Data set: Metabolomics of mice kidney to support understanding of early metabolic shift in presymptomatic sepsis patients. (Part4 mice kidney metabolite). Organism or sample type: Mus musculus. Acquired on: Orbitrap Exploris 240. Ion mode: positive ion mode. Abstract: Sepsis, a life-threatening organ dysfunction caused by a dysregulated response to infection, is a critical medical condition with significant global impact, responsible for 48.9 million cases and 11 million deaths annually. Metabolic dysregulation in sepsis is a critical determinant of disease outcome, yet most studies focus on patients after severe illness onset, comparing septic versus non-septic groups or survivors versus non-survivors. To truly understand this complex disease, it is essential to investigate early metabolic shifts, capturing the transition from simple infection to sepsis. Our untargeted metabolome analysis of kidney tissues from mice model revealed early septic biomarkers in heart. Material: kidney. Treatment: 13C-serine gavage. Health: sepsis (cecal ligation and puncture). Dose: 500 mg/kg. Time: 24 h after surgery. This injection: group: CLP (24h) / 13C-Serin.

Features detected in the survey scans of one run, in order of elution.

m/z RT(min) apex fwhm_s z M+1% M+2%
587.341 5.44 1.4e5 3 - - -
252.109 5.45 1.5e6 3 1 9 -
298.115 5.45 9.5e5 3 1 13 -
391.201 5.45 8.8e5 3 1 17 -
241.118 5.45 7.3e5 3 1 12 -
373.256 5.45 6.2e5 3 - - -
235.111 5.45 4.1e5 3 - - -
259.129 5.45 2.2e5 3 - - -
334.186 5.45 2.1e5 2 - - -
456.730 5.45 1.5e5 3 2 58 -
147.047 5.46 1.5e6 3 - - -
104.053 5.46 1.4e6 3 - - -
465.293 5.46 3.0e5 3 - - -
318.202 5.46 2.6e5 5 1 11 -
144.138 5.46 2.0e5 3 - - -
338.171 5.46 1.9e5 3 - - -
281.113 5.46 1.7e5 3 - - -
401.203 5.46 1.4e5 5 - - -
551.319 5.48 5.7e5 3 1 30 -
247.129 5.48 2.1e5 3 - - -
361.198 5.49 7.1e5 3 - - -
414.264 5.49 4.9e5 3 - - -
340.198 5.49 3.0e5 3 - - -
265.195 5.49 2.6e5 3 - - -
239.149 5.49 2.4e5 4 - - -
308.698 5.49 1.7e5 3 - - -
256.175 5.49 1.6e5 3 - - -
252.159 5.50 6.8e5 5 1 16 -
332.170 5.50 5.9e5 5 - - -
501.719 5.50 4.7e5 3 2 47 -
286.140 5.50 2.0e5 5 - - -
401.287 5.50 1.7e5 3 - - -
288.192 5.51 8.2e5 3 - - -
267.098 5.51 4.6e5 3 - - -
320.174 5.51 4.5e5 3 - - -
310.140 5.51 4.0e5 3 - - -
274.140 5.51 3.9e5 3 - - -
290.160 5.51 3.7e5 5 - - -
133.061 5.51 2.8e5 3 - - -
199.144 5.51 2.1e5 3 - - -
120.044 5.51 1.5e5 3 - - -
219.134 5.52 1.2e6 3 - - -
354.115 5.52 6.0e5 3 - - -
543.799 5.52 4.4e5 3 2 49 -
138.093 5.52 4.2e5 3 - - -
387.271 5.52 3.6e5 3 - - -
241.116 5.52 3.1e5 3 - - -
508.598 5.52 2.6e5 3 3 62 -
370.208 5.52 2.5e5 3 - - -
434.280 5.52 2.4e5 3 - - -
279.137 5.52 2.2e5 4 - - -
136.081 5.52 2.2e5 3 - - -
402.271 5.52 2.0e5 7 - - -
325.148 5.52 1.9e5 3 - - -
296.121 5.52 1.8e5 3 - - -
423.167 5.52 1.8e5 3 - - -
446.183 5.52 1.8e5 3 - - -
110.098 5.52 1.5e5 3 - - -
274.061 5.53 1.1e6 4 1 12 13
401.185 5.53 9.6e5 3 - - -
137.087 5.53 8.3e5 3 - - -
156.104 5.53 8.1e5 3 - - -
347.266 5.53 6.7e5 3 - - -
573.306 5.53 6.6e5 3 - - -
416.227 5.53 6.4e5 3 - - -
596.296 5.53 5.4e5 3 - - -
175.134 5.53 4.1e5 3 - - -
243.097 5.53 3.5e5 3 - - -
558.341 5.53 3.4e5 3 - - -
195.112 5.53 2.9e5 3 - - -
109.092 5.53 2.6e5 3 - - -
281.053 5.53 2.5e5 3 - - -
237.087 5.53 2.2e5 3 - - -
113.087 5.53 2.0e5 3 - - -
403.186 5.53 1.8e5 3 - - -
129.128 5.53 1.7e5 3 - - -
104.053 5.54 1.1e6 3 - - -
521.252 5.54 9.5e5 3 2 43 -
276.155 5.54 5.9e5 3 - - -
567.877 5.54 3.7e5 3 2 41 -
298.115 5.54 3.1e5 3 - - -
317.113 5.54 3.1e5 3 - - -
298.137 5.54 2.9e5 3 - - -
187.108 5.54 2.7e5 3 - - -
166.072 5.54 2.2e5 4 - - -
172.124 5.54 1.7e5 3 - - -
117.055 5.54 1.4e5 3 - - -
251.106 5.55 1.1e6 3 - - -
209.102 5.55 6.2e5 3 - - -
307.708 5.55 4.2e5 2 - - -
290.171 5.55 4.0e5 5 - - -
334.186 5.55 3.3e5 2 - - -
551.257 5.55 2.7e5 3 - - -
163.096 5.55 1.8e5 3 - - -
403.230 5.55 1.6e5 4 - - -
272.161 5.55 1.5e5 4 - - -
215.139 5.56 1.5e6 9 1 11 -
373.281 5.56 1.5e6 3 1 19 -
171.113 5.56 6.2e5 3 - - -
134.081 5.56 5.8e5 3 - - -
418.266 5.56 4.5e5 3 - - -
558.214 5.56 4.3e5 3 - - -
421.256 5.56 4.2e5 3 1 28 -
331.234 5.56 4.1e5 4 - - -
393.169 5.56 3.9e5 3 - - -
407.209 5.56 2.6e5 3 - - -
255.131 5.56 2.6e5 3 - - -
331.198 5.56 2.6e5 3 - - -
100.076 5.56 2.3e5 16 - - -
474.304 5.56 2.3e5 3 - - -
157.097 5.56 2.0e5 3 - - -
389.239 5.56 1.9e5 3 - - -
231.084 5.56 1.8e5 3 - - -
131.049 5.58 1.5e6 3 1 8 -
266.011 5.58 1.2e6 3 1 11 10
385.085 5.58 9.6e5 3 - - -
103.054 5.58 7.0e5 3 - - -
572.145 5.58 6.4e5 3 - - -
317.182 5.58 3.8e5 3 - - -
331.165 5.58 3.8e5 3 - - -
549.155 5.58 3.6e5 3 - - -
107.049 5.58 3.4e5 3 - - -
347.193 5.58 2.9e5 3 - - -
375.224 5.58 2.8e5 3 - - -
470.247 5.58 2.2e5 3 - - -
434.240 5.58 2.1e5 3 - - -
395.756 5.58 1.7e5 3 - - -
91.055 5.58 1.5e5 2 - - -
246.145 5.59 5.9e5 4 - - -
247.111 5.59 5.8e5 5 - - -
361.208 5.59 2.8e5 3 - - -
268.127 5.59 2.3e5 5 - - -
407.066 5.59 2.1e5 3 - - -
369.175 5.59 1.7e5 3 - - -
349.154 5.59 1.6e5 3 - - -
210.050 5.59 1.4e5 3 - - -
418.753 5.60 6.9e5 3 2 41 -
271.109 5.60 5.5e5 3 - - -
150.058 5.60 4.6e5 3 - - -
555.307 5.60 4.5e5 3 2 58 -
384.772 5.60 4.3e5 3 - - -
361.245 5.60 3.0e5 3 - - -
373.256 5.60 1.6e5 3 - - -
410.192 5.60 1.6e5 2 - - -
402.235 5.60 1.6e5 4 - - -
185.128 5.60 1.5e5 3 - - -
643.391 5.61 8.4e5 3 2 69 -
542.330 5.61 5.9e5 3 1 27 -
417.246 5.61 3.8e5 3 1 19 -
300.217 5.61 3.7e5 2 - - -
322.681 5.61 2.9e5 3 - - -
429.265 5.61 2.5e5 3 3 100 -
608.320 5.61 2.2e5 3 2 61 -
487.324 5.61 2.0e5 3 - - -
288.192 5.62 7.0e5 3 1 12 -
213.160 5.62 2.0e5 4 - - -
451.266 5.62 1.9e5 3 - - -
345.224 5.62 1.7e5 3 - - -
283.129 5.63 7.9e5 3 - - -
416.262 5.63 4.9e5 3 - - -
631.792 5.63 3.7e5 3 2 65 -
242.150 5.63 3.5e5 3 - - -
282.142 5.63 3.4e5 3 - - -
222.149 5.63 2.0e5 4 - - -
305.111 5.63 1.8e5 3 - - -
316.212 5.64 1.2e6 3 - - -
132.102 5.64 4.3e5 6 - - -
290.171 5.64 3.8e5 3 - - -
221.092 5.64 2.6e5 7 - - -
157.133 5.64 2.6e5 3 - - -
225.121 5.64 2.4e5 3 - - -
334.197 5.64 1.7e5 3 - - -
312.153 5.64 1.7e5 3 - - -
460.259 5.64 1.4e5 3 - - -
399.266 5.65 1.2e6 3 2 41 -
136.076 5.65 6.9e5 3 - - -
295.129 5.65 4.8e5 3 - - -
291.074 5.65 3.2e5 3 - - -
385.735 5.65 2.5e5 4 2 31 -
340.198 5.65 1.5e5 3 - - -
331.234 5.66 7.0e5 3 - - -
409.245 5.66 2.3e5 5 - - -
89.060 5.68 1.2e6 3 - - -
133.086 5.68 1.1e6 3 - - -
334.186 5.68 1.1e6 3 - - -
286.176 5.68 8.9e5 3 1 16 -
217.105 5.68 5.6e5 3 - - -
549.781 5.68 4.3e5 3 2 49 -
177.112 5.68 4.2e5 3 - - -
303.132 5.68 4.0e5 3 - - -
332.171 5.68 2.8e5 3 - - -
319.140 5.68 2.8e5 3 - - -
107.070 5.68 2.5e5 5 - - -
324.192 5.68 2.0e5 3 - - -
182.081 5.68 1.9e5 3 - - -
345.213 5.68 1.5e5 3 - - -
401.287 5.69 4.3e5 3 - - -
359.240 5.69 4.2e5 3 - - -
449.790 5.69 3.0e5 3 2 50 -
354.166 5.69 2.7e5 3 - - -
501.315 5.69 2.5e5 2 - - -
317.210 5.69 2.4e5 3 3 52 -
376.148 5.69 2.3e5 3 - - -
389.251 5.69 2.1e5 5 - - -
241.215 5.69 2.1e5 3 - - -
504.273 5.69 1.8e5 3 - - -
529.310 5.69 1.7e5 3 - - -
317.182 5.69 1.6e5 3 - - -
399.253 5.69 1.5e5 3 - - -
377.146 5.70 8.8e5 3 1 21 -
324.155 5.70 8.7e5 3 1 15 -
241.116 5.70 8.7e5 3 - - -
292.133 5.70 6.4e5 3 - - -
189.123 5.70 4.6e5 3 - - -
375.729 5.70 4.5e5 3 2 46 -
137.046 5.70 4.2e5 3 - - -
346.137 5.70 4.2e5 3 - - -
251.077 5.70 3.7e5 3 - - -
418.907 5.70 3.3e5 3 3 68 -
173.128 5.70 3.2e5 3 - - -
494.746 5.70 2.7e5 2 - - -
201.123 5.70 2.6e5 5 - - -
273.059 5.70 2.1e5 3 - - -
444.293 5.70 2.1e5 3 - - -
480.714 5.70 2.0e5 3 - - -
143.118 5.70 2.0e5 3 - - -
513.303 5.70 1.6e5 3 - - -
357.213 5.70 1.5e5 3 - - -
659.358 5.70 1.4e5 3 - - -
437.251 5.71 3.3e5 3 - - -
431.262 5.71 1.7e5 3 - - -
347.680 5.71 1.7e5 3 - - -
373.208 5.71 1.4e5 4 - - -
407.193 5.72 2.0e5 3 - - -
334.197 5.72 2.0e5 3 - - -
604.219 5.72 1.7e5 2 - - -
225.121 5.73 1.3e6 3 - - -
72.081 5.73 1.2e6 3 - - -
233.150 5.73 1.1e6 3 1 10 -
371.265 5.73 6.9e5 3 - - -
104.071 5.73 4.8e5 3 - - -
286.683 5.73 3.7e5 3 - - -
571.356 5.73 3.1e5 3 - - -
186.136 5.73 3.0e5 3 - - -
546.793 5.73 2.3e5 3 2 65 -
406.274 5.73 1.8e5 3 - - -
398.222 5.73 1.8e5 3 - - -
379.234 5.73 1.8e5 3 - - -
348.177 5.73 1.6e5 3 - - -
515.330 5.73 1.5e5 3 - - -
373.281 5.74 8.6e5 4 1 21 -
268.127 5.74 6.6e5 3 - - -
229.118 5.74 5.0e5 3 - - -
340.198 5.74 4.9e5 3 - - -
317.161 5.74 3.0e5 3 - - -
228.134 5.74 2.3e5 3 - - -
275.160 5.74 2.0e5 3 - - -
179.091 5.74 2.0e5 3 - - -
416.287 5.74 1.9e5 3 - - -
161.071 5.74 1.5e5 3 - - -
212.092 5.74 1.4e5 3 - - -
623.964 5.74 1.4e5 3 3 102 -
357.747 5.75 1.5e6 3 2 35 -
256.850 5.75 5.7e5 3 3 53 -
286.175 5.75 5.4e5 2 - - -
345.250 5.75 4.6e5 3 1 18 -
442.266 5.75 4.1e5 3 - - -
300.202 5.75 3.1e5 3 - - -
380.193 5.75 2.6e5 3 2 51 -
552.966 5.75 2.5e5 3 3 94 -
585.809 5.75 2.4e5 3 2 72 -
421.254 5.75 2.4e5 3 - - -
589.354 5.75 2.3e5 3 3 78 -
387.176 5.75 2.0e5 3 - - -
402.271 5.75 1.9e5 3 - - -
300.099 5.75 1.9e5 3 - - -
601.669 5.75 1.8e5 7 3 93 -
283.175 5.75 1.7e5 4 - - -
298.129 5.77 5.2e5 3 1 16 -
505.256 5.77 3.5e5 3 2 52 -
474.258 5.77 3.0e5 3 - - -
494.766 5.77 2.4e5 3 - - -
558.325 5.77 2.3e5 3 - - -
540.801 5.77 2.3e5 3 2 61 -
280.118 5.77 2.3e5 3 - - -
638.800 5.77 2.0e5 3 - - -
281.150 5.78 8.2e5 3 1 16 26
504.282 5.78 5.6e5 4 1 27 -
359.240 5.78 3.9e5 3 - - -
304.187 5.78 2.6e5 3 - - -
664.786 5.78 1.9e5 5 2 74 -
361.245 5.78 1.7e5 3 - - -
430.230 5.78 1.6e5 4 2 50 -
359.228 5.78 1.6e5 3 - - -
396.740 5.78 1.5e5 3 - - -
401.287 5.79 8.1e5 3 - - -
279.134 5.79 7.0e5 9 1 19 -
473.308 5.79 4.0e5 3 - - -
595.325 5.79 3.9e5 3 - - -
350.153 5.79 2.7e5 3 - - -
302.160 5.79 2.2e5 3 - - -
665.030 5.79 1.7e5 3 - - -
283.127 5.79 1.6e5 3 - - -
580.346 5.79 1.6e5 3 - - -
372.722 5.79 1.5e5 2 - - -
422.246 5.79 1.4e5 3 3 88 -
258.074 5.80 1.0e6 3 - - -
184.097 5.80 7.7e5 3 - - -
269.159 5.80 5.1e5 5 - - -
290.171 5.80 4.0e5 3 - - -
423.224 5.80 3.7e5 3 - - -
554.625 5.80 3.6e5 3 3 96 -
312.153 5.80 3.0e5 3 - - -
449.783 5.80 2.6e5 2 - - -
221.116 5.80 2.4e5 3 - - -
482.765 5.80 2.0e5 3 - - -
393.225 5.80 1.9e5 3 - - -
450.767 5.80 1.9e5 3 2 47 -
598.308 5.80 1.9e5 3 - - -
298.116 5.80 1.8e5 3 - - -
494.297 5.80 1.7e5 3 - - -
395.229 5.80 1.6e5 2 - - -
246.115 5.80 1.6e5 3 - - -
352.187 5.80 1.4e5 3 - - -
517.276 5.81 1.0e6 3 2 58 -
384.115 5.81 5.3e5 3 - - -
240.079 5.81 4.3e5 3 - - -
516.755 5.81 3.0e5 3 2 47 -
312.130 5.81 2.7e5 3 - - -
721.866 5.81 1.8e5 3 2 44 -
333.156 5.81 1.5e5 3 - - -
136.076 5.82 8.1e5 3 - - -
218.079 5.82 6.5e5 2 - - -
137.060 5.82 3.9e5 3 - - -
427.583 5.82 3.0e5 2 3 75 -
331.198 5.82 2.9e5 4 - - -
228.121 5.82 2.6e5 3 - - -
640.872 5.82 2.2e5 3 2 73 -
542.672 5.82 2.1e5 3 - - -
104.053 5.82 2.0e5 3 - - -
300.192 5.82 1.4e5 4 - - -
221.170 5.83 8.0e5 3 2 24 -
360.213 5.83 5.8e5 6 - - -
288.192 5.83 5.5e5 3 1 11 -
340.150 5.83 4.6e5 3 - - -
430.278 5.83 4.6e5 3 1 21 -
297.145 5.83 4.2e5 3 - - -
104.071 5.83 3.5e5 5 - - -
404.193 5.83 3.4e5 3 - - -
366.219 5.83 3.0e5 3 - - -
234.178 5.83 2.5e5 3 - - -
193.138 5.83 2.2e5 3 - - -
467.348 5.83 2.0e5 3 - - -
143.118 5.84 6.8e5 3 - - -
247.129 5.84 6.1e5 3 - - -
362.132 5.84 4.9e5 3 - - -
476.266 5.84 4.8e5 3 - - -
458.309 5.84 4.6e5 3 1 23 -
211.105 5.84 3.4e5 3 - - -
373.280 5.84 3.2e5 3 - - -
342.156 5.84 2.9e5 3 - - -
361.207 5.84 2.5e5 3 - - -
446.273 5.84 2.1e5 5 - - -
171.113 5.84 1.8e5 3 - - -
464.262 5.84 1.8e5 3 - - -
383.190 5.84 1.5e5 3 - - -
501.315 5.86 1.2e6 3 1 26 -
373.256 5.86 8.5e5 3 1 17 -
523.257 5.86 6.1e5 3 2 63 -
568.809 5.86 3.5e5 3 2 50 -
245.090 5.86 2.5e5 3 - - -
345.213 5.86 2.5e5 3 - - -
549.309 5.86 1.9e5 3 2 60 -
300.155 5.86 1.8e5 3 - - -
572.259 5.86 1.5e5 3 - - -
372.225 5.86 1.5e5 3 - - -
382.245 5.86 1.4e5 4 - - -
157.133 5.87 1.0e6 3 - - -
405.271 5.87 8.7e5 2 1 25 -
274.176 5.87 6.1e5 3 1 11 -
185.128 5.87 6.0e5 3 - - -
423.236 5.87 3.8e5 3 - - -
607.331 5.87 2.9e5 3 2 69 -
296.158 5.87 2.5e5 3 - - -
416.287 5.87 2.5e5 3 - - -
299.190 5.87 1.8e5 3 - - -
303.064 5.87 1.7e5 3 - - -
584.019 5.87 1.6e5 3 - - -
241.095 5.87 1.5e5 3 - - -
87.044 5.88 1.1e6 3 - - -
133.049 5.88 6.5e5 3 - - -
101.023 5.88 6.2e5 3 - - -
155.031 5.88 6.0e5 3 - - -
401.287 5.88 3.2e5 4 1 20 -
584.338 5.88 2.6e5 3 - - -
504.648 5.88 1.7e5 3 - - -
597.353 5.88 1.4e5 3 - - -
312.153 5.89 7.9e5 3 - - -
256.850 5.89 7.8e5 3 3 45 -
300.217 5.89 7.6e5 3 - - -
